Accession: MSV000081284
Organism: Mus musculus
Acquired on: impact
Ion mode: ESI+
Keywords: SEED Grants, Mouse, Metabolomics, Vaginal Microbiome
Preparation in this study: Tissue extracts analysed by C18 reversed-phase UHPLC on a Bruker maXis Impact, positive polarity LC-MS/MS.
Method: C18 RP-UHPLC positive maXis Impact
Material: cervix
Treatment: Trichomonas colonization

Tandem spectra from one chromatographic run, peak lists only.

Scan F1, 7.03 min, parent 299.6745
strong (>30%): 104.1091 112.9916 136.9320 154.9437 184.0750 190.9635 198.9695
medium (5-30%): 118.9221 125.0019 131.0030 172.9549 192.9581 210.9668 216.9797 228.9782 240.1010 246.9905 258.0464

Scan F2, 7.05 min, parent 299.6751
strong (>30%): 104.1075 154.9418 172.9539 184.0738 228.9796
medium (5-30%): 112.9930 118.9221 124.9998 131.0025 136.9313 139.0341 149.0155 180.9601 190.9630 198.9714 210.9682 216.9779 246.9905

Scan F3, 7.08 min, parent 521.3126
strong (>30%): 184.0751
medium (5-30%): 104.1084 125.0011 341.3063
weak (<5%): 86.0979 185.0783 258.1124 506.3619

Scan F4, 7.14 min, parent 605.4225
strong (>30%): 605.4226
medium (5-30%): 184.0745 342.3150 487.2856
weak (<5%): 473.3026 477.2232 534.2626 546.3551

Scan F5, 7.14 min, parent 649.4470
strong (>30%): 649.4512
medium (5-30%): 184.0754
weak (<5%): 466.2389 646.3806 647.1921 647.6760

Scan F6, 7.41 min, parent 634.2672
strong (>30%): 311.2968 510.2836 634.2656
medium (5-30%): 204.0314 312.2975 368.3508 511.2856
weak (<5%): 142.9398 184.0739 226.9535 313.3109 364.2630 369.3617 600.3266

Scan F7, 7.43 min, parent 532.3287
strong (>30%): 311.2958 532.3300
medium (5-30%): 102.0957 312.3031

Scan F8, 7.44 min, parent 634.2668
strong (>30%): 311.2961 510.2844 634.2676
medium (5-30%): 142.9405 184.0754 204.0310 226.9525 312.2992 368.3559 369.3594 511.2915
weak (<5%): 493.3965 512.2811

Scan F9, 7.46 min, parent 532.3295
strong (>30%): 311.2957 532.3287
medium (5-30%): 102.0932 312.3009 408.3438
weak (<5%): 142.0865 222.0425 313.3037

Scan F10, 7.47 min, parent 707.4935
strong (>30%): 184.0748 707.4924
medium (5-30%): 311.2956 532.3315
weak (<5%): 185.0789 398.2510 504.2746

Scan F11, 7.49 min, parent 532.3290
strong (>30%): 311.2960 532.3283
medium (5-30%): 102.0930 312.2999 408.3458
weak (<5%): 313.3041 409.3483

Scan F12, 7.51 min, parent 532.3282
strong (>30%): 311.2958 532.3284
medium (5-30%): 102.0928 312.2991 408.3447
weak (<5%): 142.0853 313.3014 409.3466

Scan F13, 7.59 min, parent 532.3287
strong (>30%): 311.2959 532.3292
medium (5-30%): 102.0925 312.2988 408.3446
weak (<5%): 142.0859 313.2991 409.3450

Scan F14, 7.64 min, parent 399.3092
strong (>30%): 399.3093
medium (5-30%): 311.2979
weak (<5%): 108.0438 115.9655 171.1186 175.0182 184.0748 319.1998 337.2079 339.2273

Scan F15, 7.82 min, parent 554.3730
strong (>30%): 554.3719
medium (5-30%): 123.1182 184.0738 340.3204 373.2167
weak (<5%): 283.2696 299.2024 426.3238

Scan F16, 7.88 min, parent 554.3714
strong (>30%): 554.3748
medium (5-30%): 299.1955
weak (<5%): 184.0751

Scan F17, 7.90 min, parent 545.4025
strong (>30%): 545.4018
medium (5-30%): 311.2966
weak (<5%): 116.1098 184.0736 312.2966 542.3112 543.2985

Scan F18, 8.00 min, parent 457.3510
strong (>30%): 457.3509
weak (<5%): 261.1313

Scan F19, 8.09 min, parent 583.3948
strong (>30%): 583.3936
weak (<5%): 519.2634 558.0208

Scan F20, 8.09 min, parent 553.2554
strong (>30%): 553.2573
medium (5-30%): 184.0752 419.1868

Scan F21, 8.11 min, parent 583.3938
strong (>30%): 583.3937
weak (<5%): 184.0750 519.2589

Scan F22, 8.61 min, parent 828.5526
strong (>30%): 146.9832 184.0749 645.4866 769.4794 828.5494
medium (5-30%): 207.9995 623.4996 646.4927 649.5203 768.4956 770.4792 773.5133
weak (<5%): 86.0963 185.0775 305.9819 647.4858 771.4839 772.4905

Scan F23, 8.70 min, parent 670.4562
strong (>30%): 670.4557
medium (5-30%): 283.2648 284.2716 311.2613 311.2945
weak (<5%): 158.9688 184.0767 186.1273 309.2807 310.2880 312.3001 622.0206 667.4247 667.6086 668.4313 668.6172

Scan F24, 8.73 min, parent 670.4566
strong (>30%): 670.4568
medium (5-30%): 283.2646 309.2795
weak (<5%): 184.0749 284.2697 285.2465 310.2849 311.2971 563.3749 622.0297 625.7485 667.4109 668.4261 668.6116

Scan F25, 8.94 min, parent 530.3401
strong (>30%): 527.3936 530.3394
medium (5-30%): 527.3054 528.3245 528.3965

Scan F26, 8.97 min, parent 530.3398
strong (>30%): 527.3934 528.3972 530.3408
medium (5-30%): 528.3266
weak (<5%): 158.9638

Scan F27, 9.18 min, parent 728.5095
strong (>30%): 184.0749 728.5013
medium (5-30%): 146.9829 337.2773 339.2901 523.4724 545.4551 585.5239 669.4448
weak (<5%): 86.0973 185.0786 340.2937 361.2773 362.2788 544.5089 546.4585 586.5174 670.4458

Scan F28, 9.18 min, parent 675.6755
strong (>30%): 184.0745 338.3434
medium (5-30%): 128.1067 135.1173 142.1263 303.3062 311.2596 321.3185 322.3230 339.3450 673.7841
weak (<5%): 83.0865 111.1171 156.1377 212.2044 254.2478 282.2819 674.1007

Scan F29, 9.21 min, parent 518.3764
strong (>30%): 361.1941 417.2566
medium (5-30%): 305.1324 362.1959 363.1973 418.2608 451.3779 473.3181 474.3195
weak (<5%): 249.0672 306.1351 419.2618

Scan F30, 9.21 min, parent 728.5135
strong (>30%): 184.0747 728.5040
medium (5-30%): 146.9826 339.2900 523.4728 545.4554 669.4473
weak (<5%): 86.0999 125.0012 337.2731 340.2946 361.2750 524.4766 546.4565 585.5215 668.5010 670.4482

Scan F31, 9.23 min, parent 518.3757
strong (>30%): 361.1944 417.2552
medium (5-30%): 305.1320 362.1964 418.2579 473.3183 474.3229
weak (<5%): 249.0683 306.1330 363.1988 419.2621 451.3746

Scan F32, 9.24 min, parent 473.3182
strong (>30%): 305.1301 361.1928
medium (5-30%): 249.0673 306.1343 362.1974 417.2548
weak (<5%): 250.0699 418.2599 471.3482

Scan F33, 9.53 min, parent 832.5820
strong (>30%): 146.9831 184.0748 647.5010 648.5034 649.5175 650.5209 771.4928 773.5080 830.5649 832.5812
medium (5-30%): 86.0982 339.2914 625.5198 627.5354 651.5307 772.4982 774.5109 775.5173

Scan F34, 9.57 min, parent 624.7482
strong (>30%): 622.0292
medium (5-30%): 540.0058 623.0319
weak (<5%): 393.9709 477.9898 558.0183

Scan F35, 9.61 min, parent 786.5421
strong (>30%): 184.0750
medium (5-30%): 146.9835 185.0772 600.5040 649.5168 724.4976 782.5642 783.5706 784.5751 786.5424
weak (<5%): 86.0982 164.0103 577.5187 578.5216 599.5037 603.5350 723.4966 747.4918

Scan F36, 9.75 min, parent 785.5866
strong (>30%): 184.0751
medium (5-30%): 146.9836 185.0777 577.5191 599.4992 600.5063 723.4928 724.4968 782.5659 783.5686
weak (<5%): 86.0978 164.9948 576.5074 578.5222 598.4930 649.5210 729.4852 785.5891

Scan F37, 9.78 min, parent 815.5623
strong (>30%): 184.0750 812.5190 815.5593
medium (5-30%): 86.0985 146.9836 185.0782 207.9973 463.2261 627.5342 628.5416 813.5204
weak (<5%): 164.0095 341.3038 447.2952 675.5255 781.5513 782.5636 811.6072

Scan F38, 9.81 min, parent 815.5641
strong (>30%): 184.0745 812.5179 815.5594
medium (5-30%): 146.9824 185.0778 207.9978 627.5366 628.5400 673.5276 755.4955 811.5944 813.5184
weak (<5%): 164.0115 167.9834 629.5444 756.4987 812.4269 812.6136

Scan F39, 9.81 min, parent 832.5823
strong (>30%): 146.9834 184.0760 647.5000 649.5146 771.4916 773.5035 774.5112 830.5696 832.5807
medium (5-30%): 86.0984 120.9707 207.9970 625.5135 627.5227 648.5046 650.5186 651.5366 772.4892

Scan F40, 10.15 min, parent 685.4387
strong (>30%): 682.7930 683.1262 683.4591 685.4367
medium (5-30%): 184.0741 226.9516 311.2963 609.3995 682.6304 683.7928

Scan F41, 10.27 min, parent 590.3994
strong (>30%): 587.5479 588.5466 590.4020
medium (5-30%): 142.9400 216.9242 226.9565 252.8770

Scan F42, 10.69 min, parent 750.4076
strong (>30%): 709.3803 710.3831 711.3785
medium (5-30%): 226.9541 361.2737 712.3860
weak (<5%): 158.9678 216.9250 392.2911 713.3874 750.4048

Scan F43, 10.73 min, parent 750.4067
strong (>30%): 709.3815 710.3840 711.3810
medium (5-30%): 712.3815
weak (<5%): 226.9528 361.2729 713.3764

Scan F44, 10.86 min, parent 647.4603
strong (>30%): 647.4581
medium (5-30%): 129.9900 216.9240 226.9518 265.9632 347.1829 441.2890

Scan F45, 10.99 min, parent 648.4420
strong (>30%): 648.4424
medium (5-30%): 129.9879 158.9676 226.9550
weak (<5%): 197.9781 265.9637

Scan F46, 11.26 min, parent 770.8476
strong (>30%): 226.9536
medium (5-30%): 90.9791 158.9659 164.0115 265.9645 294.9402 362.9266 430.9142 629.4911 727.4706
weak (<5%): 120.9680 227.9569 339.2927 385.2776 626.5264 627.5237 728.4827 731.5046

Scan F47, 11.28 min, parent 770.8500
strong (>30%): 226.9531
medium (5-30%): 90.9795 158.9669 164.0106 265.9638 294.9382 362.9267 430.9160 626.5317 727.4845
weak (<5%): 120.9660 129.9891 197.9740 216.9226 227.9554 627.5251 728.4706 731.4921

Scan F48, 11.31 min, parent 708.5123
strong (>30%): 495.2656 551.3287 552.3329 607.3932 608.3941 663.4537 664.4595
medium (5-30%): 226.9519 265.9644 439.2062 496.2685 553.3350 609.4054 665.4631
weak (<5%): 158.9679 497.2751 607.3084 663.3655

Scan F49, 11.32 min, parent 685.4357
strong (>30%): 685.4355
weak (<5%): 682.4611

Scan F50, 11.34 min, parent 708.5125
strong (>30%): 495.2663 551.3295 552.3320 607.3923 608.3929 663.4527 664.4586
medium (5-30%): 439.2030 496.2712 553.3359 609.3995 665.4611
weak (<5%): 129.9893 226.9514 265.9646 497.2738 551.2338 708.5157

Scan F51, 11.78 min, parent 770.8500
strong (>30%): 226.9532
medium (5-30%): 158.9659 227.9570 265.9641 294.9407 362.9267 430.9121
weak (<5%): 90.9789 164.0099 498.9080 626.5164 727.4698 728.4767

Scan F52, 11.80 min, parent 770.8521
strong (>30%): 226.9529
medium (5-30%): 158.9661 227.9572 265.9633 294.9423 362.9282 430.9132
weak (<5%): 90.9794 120.9675 164.0119 228.9546 626.5179 627.5266 629.4913 727.4673 728.4696

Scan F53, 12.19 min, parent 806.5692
strong (>30%): 146.9835 184.0754 226.9534 362.9274 625.5157 747.4916 749.5097 806.5665
medium (5-30%): 86.0975 158.9652 207.9988 430.9132 603.5325 623.5010 624.5092 626.5203 748.4977 750.5126

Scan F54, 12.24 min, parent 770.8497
strong (>30%): 184.0749 226.9530
medium (5-30%): 146.9842 158.9659 164.0103 294.9383 306.8966 362.9274 430.9171 626.5193 629.4871 727.4658 728.4623 731.4980 768.5762
weak (<5%): 339.2952 627.5296 628.5405
